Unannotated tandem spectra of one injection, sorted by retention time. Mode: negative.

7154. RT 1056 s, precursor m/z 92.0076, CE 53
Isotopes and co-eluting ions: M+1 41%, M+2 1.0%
64.260 100
67.063 76
72.101 92

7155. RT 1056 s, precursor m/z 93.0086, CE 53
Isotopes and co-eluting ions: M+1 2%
51.327 41
55.240 46
59.412 45
61.857 49
65.014 58
67.121 45
72.845 52
93.010 100

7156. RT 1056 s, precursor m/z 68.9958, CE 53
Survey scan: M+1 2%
51.261 100
56.063 83

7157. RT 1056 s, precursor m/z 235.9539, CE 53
50.927 2
61.988 100
203.911 2

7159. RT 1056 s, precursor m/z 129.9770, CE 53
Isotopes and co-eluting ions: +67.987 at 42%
59.730 3
60.178 3
61.988 100
78.315 3
91.992 6

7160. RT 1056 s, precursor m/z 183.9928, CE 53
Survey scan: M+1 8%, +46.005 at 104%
51.898 5
56.056 5
57.976 10
68.996 100
69.999 56
106.081 7
112.988 8
113.991 14
175.036 6

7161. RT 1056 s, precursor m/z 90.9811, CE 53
56.947 95
77.614 100
82.233 98

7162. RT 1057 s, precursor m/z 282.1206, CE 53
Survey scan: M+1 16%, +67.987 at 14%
80.039 49
91.989 100
102.968 48
220.079 56
282.122 57

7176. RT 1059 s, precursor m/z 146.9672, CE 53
61.988 100

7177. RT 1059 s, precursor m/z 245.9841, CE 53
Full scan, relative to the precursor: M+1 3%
61.988 100
68.996 1
91.991 1
97.347 1
139.196 1
152.660 1
172.534 1

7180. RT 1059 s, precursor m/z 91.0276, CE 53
51.088 85
56.976 83
58.572 83
81.684 86
86.688 100

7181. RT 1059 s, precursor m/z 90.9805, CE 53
53.288 100
55.517 70
65.517 84
67.021 84
74.208 93
88.799 89

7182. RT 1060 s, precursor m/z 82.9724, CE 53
61.950 100
62.330 95
70.255 89

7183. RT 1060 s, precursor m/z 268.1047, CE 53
59.912 62
81.046 74
102.892 77
268.106 100

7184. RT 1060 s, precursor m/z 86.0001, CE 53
54.553 19
68.329 21
86.000 100

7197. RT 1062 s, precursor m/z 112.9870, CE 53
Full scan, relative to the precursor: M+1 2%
68.996 100
112.987 4

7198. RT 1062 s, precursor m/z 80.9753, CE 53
53.272 100
55.105 94
57.474 80
61.127 88

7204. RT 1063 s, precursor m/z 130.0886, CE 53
61.988 100
75.101 3
79.931 3
83.093 3
88.041 3
130.089 8

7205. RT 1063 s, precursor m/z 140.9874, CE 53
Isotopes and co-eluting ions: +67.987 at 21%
53.757 65
56.152 85
57.810 71
69.742 87
91.990 100
101.211 93

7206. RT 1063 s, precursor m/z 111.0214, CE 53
71.048 35
78.959 85
111.021 100

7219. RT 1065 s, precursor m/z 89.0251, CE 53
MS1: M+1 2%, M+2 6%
59.014 2
71.014 3
73.589 2
77.778 2
89.025 100

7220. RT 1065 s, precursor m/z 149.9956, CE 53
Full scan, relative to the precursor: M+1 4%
50.065 70
50.472 64
50.640 66
55.296 68
63.977 84
91.990 100

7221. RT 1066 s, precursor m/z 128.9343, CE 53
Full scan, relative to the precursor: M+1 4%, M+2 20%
54.752 8
62.661 8
72.669 9
84.944 100
90.546 10
90.727 8
97.690 10
120.100 11
121.354 10

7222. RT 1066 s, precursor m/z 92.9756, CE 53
53.073 76
65.014 91
65.999 100

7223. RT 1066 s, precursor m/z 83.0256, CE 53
56.740 10
57.916 9
75.203 11
77.069 11
83.026 100

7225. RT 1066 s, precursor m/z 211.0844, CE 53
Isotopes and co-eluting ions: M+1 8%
68.996 100
73.030 30
74.025 37
81.046 45
91.992 64
93.047 63

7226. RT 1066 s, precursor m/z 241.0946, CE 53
76.970 50
91.991 34
110.074 94
147.054 31
150.917 100
166.912 65
239.112 35

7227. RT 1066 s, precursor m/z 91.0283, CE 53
58.770 92
62.789 93
69.472 100

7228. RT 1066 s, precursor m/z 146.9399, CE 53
61.988 100

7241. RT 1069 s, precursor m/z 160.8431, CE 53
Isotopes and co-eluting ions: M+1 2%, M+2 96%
59.506 4
63.048 3
64.584 4
65.566 4
68.746 4
73.030 15
160.843 100

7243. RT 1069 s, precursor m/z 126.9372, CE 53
82.947 100
91.992 9
124.897 5

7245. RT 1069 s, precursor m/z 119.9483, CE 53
61.988 100
86.865 7
115.538 6

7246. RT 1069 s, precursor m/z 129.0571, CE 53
57.279 9
61.790 11
70.462 8
71.921 8
79.120 9
82.865 9
84.944 100
91.990 11

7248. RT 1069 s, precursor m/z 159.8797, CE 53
61.988 100
91.989 10
94.998 6
138.820 6
141.869 19
159.881 12

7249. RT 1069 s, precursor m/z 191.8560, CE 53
61.988 100
102.866 11
145.864 43
163.875 26

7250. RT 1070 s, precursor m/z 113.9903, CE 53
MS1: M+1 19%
53.468 30
68.996 100
69.999 87
72.436 31
77.792 32
110.524 40

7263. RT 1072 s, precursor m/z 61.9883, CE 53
61.988 100

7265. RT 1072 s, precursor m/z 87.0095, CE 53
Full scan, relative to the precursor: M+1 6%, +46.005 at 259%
57.168 51
60.658 62
67.073 62
69.869 54
78.962 52
87.010 100

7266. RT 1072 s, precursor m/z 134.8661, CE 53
65.015 15
78.910 6
89.025 18
91.963 7
91.991 15
92.026 36
134.867 100

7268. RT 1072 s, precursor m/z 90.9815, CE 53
51.573 61
54.528 57
58.493 63
63.350 60
71.716 56
84.842 75
86.295 100

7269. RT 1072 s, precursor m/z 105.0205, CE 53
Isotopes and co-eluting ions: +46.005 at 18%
59.014 100
64.351 8
91.990 12
95.285 10

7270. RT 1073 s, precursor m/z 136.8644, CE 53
79.040 12
91.992 32
93.035 33
136.864 100

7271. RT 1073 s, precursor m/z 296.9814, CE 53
67.221 10
68.996 100
110.545 12
141.048 11
169.608 13
214.916 16

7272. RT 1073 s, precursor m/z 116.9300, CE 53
59.014 24
73.030 100
99.927 60
106.931 22

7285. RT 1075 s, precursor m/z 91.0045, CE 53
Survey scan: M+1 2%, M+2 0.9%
50.400 93
57.857 98
57.990 86
59.643 82
86.690 100

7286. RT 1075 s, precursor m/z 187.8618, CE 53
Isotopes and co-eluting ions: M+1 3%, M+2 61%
61.988 100
91.992 2
141.869 54
159.880 40
187.862 5

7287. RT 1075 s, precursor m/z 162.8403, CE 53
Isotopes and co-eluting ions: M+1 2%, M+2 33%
61.988 14
91.993 5
96.875 4
118.994 6
162.840 100

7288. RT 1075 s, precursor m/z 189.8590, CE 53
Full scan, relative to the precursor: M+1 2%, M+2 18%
61.988 100
143.866 55
161.877 36
189.861 5

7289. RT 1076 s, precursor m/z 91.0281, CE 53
50.880 72
52.330 74
53.490 75
53.940 89
54.763 71
57.155 73
77.701 84
79.104 84
82.961 100
86.684 82

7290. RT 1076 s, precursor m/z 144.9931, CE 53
74.952 35
80.996 100
91.993 71
117.876 39

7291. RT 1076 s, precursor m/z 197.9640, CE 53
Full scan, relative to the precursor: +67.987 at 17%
61.988 100
64.959 6
68.996 22
91.991 13
112.988 10

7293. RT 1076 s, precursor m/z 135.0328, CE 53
65.015 43
89.025 46
91.989 25
91.993 26
92.026 100
102.064 18
135.032 72

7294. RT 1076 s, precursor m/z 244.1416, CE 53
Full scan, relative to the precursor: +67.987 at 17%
61.988 86
91.990 100
98.074 56
116.905 52
205.984 58

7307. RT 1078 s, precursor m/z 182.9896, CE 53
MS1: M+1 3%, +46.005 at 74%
68.996 100
112.987 27

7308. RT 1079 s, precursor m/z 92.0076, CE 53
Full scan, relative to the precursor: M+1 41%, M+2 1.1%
53.289 76
57.301 75
57.866 92
72.039 100
84.803 88

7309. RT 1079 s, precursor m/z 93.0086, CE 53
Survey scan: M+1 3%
57.122 69
62.049 71
65.014 82
89.209 74
93.010 100

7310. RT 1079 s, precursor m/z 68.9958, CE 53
51.193 89
57.006 100
65.983 98

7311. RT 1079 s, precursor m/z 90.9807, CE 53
51.355 96
53.053 92
55.806 85
62.712 100

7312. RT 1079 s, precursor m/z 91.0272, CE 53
50.018 91
51.260 88
66.808 100

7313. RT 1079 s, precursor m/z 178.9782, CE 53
59.958 8
63.959 9
75.039 10
78.061 9
84.991 100
91.991 17

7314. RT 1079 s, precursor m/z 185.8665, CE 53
61.988 100
90.881 25
108.145 23
139.874 85
157.885 49

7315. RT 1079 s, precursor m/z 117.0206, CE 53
55.402 24
57.289 24
65.336 20
73.030 100
86.268 27
86.694 25
91.993 25
99.927 65
115.275 26

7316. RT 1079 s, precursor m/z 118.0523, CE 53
51.295 35
57.302 42
74.025 100
82.560 42
111.203 45

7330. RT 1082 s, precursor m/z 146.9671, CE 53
61.988 100

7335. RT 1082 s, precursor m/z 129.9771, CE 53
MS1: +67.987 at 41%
51.875 3
60.272 2
61.988 100
71.524 3
71.823 3
89.132 3
108.249 2

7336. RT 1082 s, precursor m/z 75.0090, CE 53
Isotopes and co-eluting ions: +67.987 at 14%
50.794 4
56.444 4
72.993 8
75.009 100

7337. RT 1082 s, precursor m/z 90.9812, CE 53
60.071 86
60.381 82
67.041 88
68.322 100
81.006 96

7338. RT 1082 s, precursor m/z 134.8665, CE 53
65.015 12
66.010 7
67.079 5
73.915 4
78.982 5
89.025 12
92.026 27
109.957 5
134.867 100

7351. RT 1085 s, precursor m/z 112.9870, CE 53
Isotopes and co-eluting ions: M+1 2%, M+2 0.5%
68.996 100
112.987 3

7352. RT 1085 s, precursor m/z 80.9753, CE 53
50.387 80
76.586 100

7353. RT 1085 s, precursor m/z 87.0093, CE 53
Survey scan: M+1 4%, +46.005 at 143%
87.010 100

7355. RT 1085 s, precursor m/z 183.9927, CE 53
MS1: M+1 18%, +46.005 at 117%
68.996 100
69.999 64
112.987 9
113.990 18

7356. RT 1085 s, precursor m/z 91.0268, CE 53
52.306 94
62.782 96
71.163 100

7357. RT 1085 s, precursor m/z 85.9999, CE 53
59.734 28
86.000 100

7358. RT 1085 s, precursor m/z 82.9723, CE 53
55.057 87
63.290 79
63.671 82
64.108 81
68.996 96
69.260 100

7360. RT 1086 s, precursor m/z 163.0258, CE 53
61.988 100
71.972 30
85.900 36

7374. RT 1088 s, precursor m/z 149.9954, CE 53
65.923 47
79.897 62
91.991 100
149.996 65

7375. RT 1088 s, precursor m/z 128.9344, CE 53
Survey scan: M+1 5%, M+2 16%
63.152 7
67.628 6
84.944 100
91.378 7
91.992 11
93.973 7
95.784 7
105.821 7

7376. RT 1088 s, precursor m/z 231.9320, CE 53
61.988 44
91.992 31
99.048 26
99.927 100
115.922 24
140.116 27
158.991 25

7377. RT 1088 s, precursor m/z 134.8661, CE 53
65.015 15
66.010 5
89.025 19
91.991 7
92.026 23
93.063 6
134.867 100

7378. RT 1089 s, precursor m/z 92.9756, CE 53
59.644 92
62.486 99
87.923 100

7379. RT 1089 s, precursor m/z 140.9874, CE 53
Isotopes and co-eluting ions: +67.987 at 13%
74.834 90
85.948 79
110.785 85
124.619 100
129.559 92

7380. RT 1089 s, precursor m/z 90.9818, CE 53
50.030 100
51.129 92
52.472 92
82.675 100

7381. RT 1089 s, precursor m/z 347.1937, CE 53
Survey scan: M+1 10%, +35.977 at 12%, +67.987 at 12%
91.992 73
93.008 47
106.107 49
121.891 52
145.100 100
158.131 67
187.219 53
201.114 56

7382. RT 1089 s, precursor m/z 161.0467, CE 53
51.616 71
53.360 75
57.276 69
61.093 70
67.115 72
67.374 72
73.030 100
77.760 84
78.579 75
89.148 86

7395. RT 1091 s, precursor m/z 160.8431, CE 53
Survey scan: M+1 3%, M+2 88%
61.557 3
73.030 6
73.801 4
120.544 4
121.800 4
160.843 100

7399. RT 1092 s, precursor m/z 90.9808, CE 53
59.759 74
71.739 100
76.838 84
79.130 96
86.698 85

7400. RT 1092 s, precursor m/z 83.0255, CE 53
54.919 10
65.436 9
83.026 100

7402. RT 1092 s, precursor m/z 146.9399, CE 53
61.988 100

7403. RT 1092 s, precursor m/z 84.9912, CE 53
69.539 30
84.991 100

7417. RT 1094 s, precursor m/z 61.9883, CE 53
61.988 100

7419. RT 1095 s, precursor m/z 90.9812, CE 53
51.238 70
53.528 76
54.196 69
56.381 71
63.124 100

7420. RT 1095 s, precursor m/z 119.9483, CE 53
61.988 100
63.021 5
74.106 5
91.991 14

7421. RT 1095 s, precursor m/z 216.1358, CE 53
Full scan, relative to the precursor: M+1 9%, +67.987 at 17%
61.988 58
67.526 26
67.693 25
105.609 30
136.703 30
216.136 100

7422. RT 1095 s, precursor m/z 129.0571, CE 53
82.898 9
84.944 100
91.993 12
119.069 12

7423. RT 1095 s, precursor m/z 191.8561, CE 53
61.988 100
91.989 15
145.864 61
163.874 24

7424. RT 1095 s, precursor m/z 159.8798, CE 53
61.988 100
141.870 28
145.189 9
159.880 10

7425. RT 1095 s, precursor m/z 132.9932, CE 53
68.996 100
71.014 90
72.993 34
115.005 92

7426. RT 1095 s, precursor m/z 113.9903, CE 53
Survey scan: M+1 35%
53.044 27
55.315 24
68.996 100
69.999 79
96.631 34

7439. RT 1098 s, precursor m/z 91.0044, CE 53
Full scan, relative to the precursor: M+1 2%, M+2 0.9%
51.165 77
56.260 85
56.393 75
56.555 81
84.941 87
85.313 100

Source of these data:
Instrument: Thermo Q Exactive Orbitrap
Preparation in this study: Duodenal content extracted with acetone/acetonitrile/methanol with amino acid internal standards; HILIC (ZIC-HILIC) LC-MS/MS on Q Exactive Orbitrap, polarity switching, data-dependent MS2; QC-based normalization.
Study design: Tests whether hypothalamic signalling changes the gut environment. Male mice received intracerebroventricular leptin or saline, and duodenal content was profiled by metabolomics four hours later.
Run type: pooled QC
This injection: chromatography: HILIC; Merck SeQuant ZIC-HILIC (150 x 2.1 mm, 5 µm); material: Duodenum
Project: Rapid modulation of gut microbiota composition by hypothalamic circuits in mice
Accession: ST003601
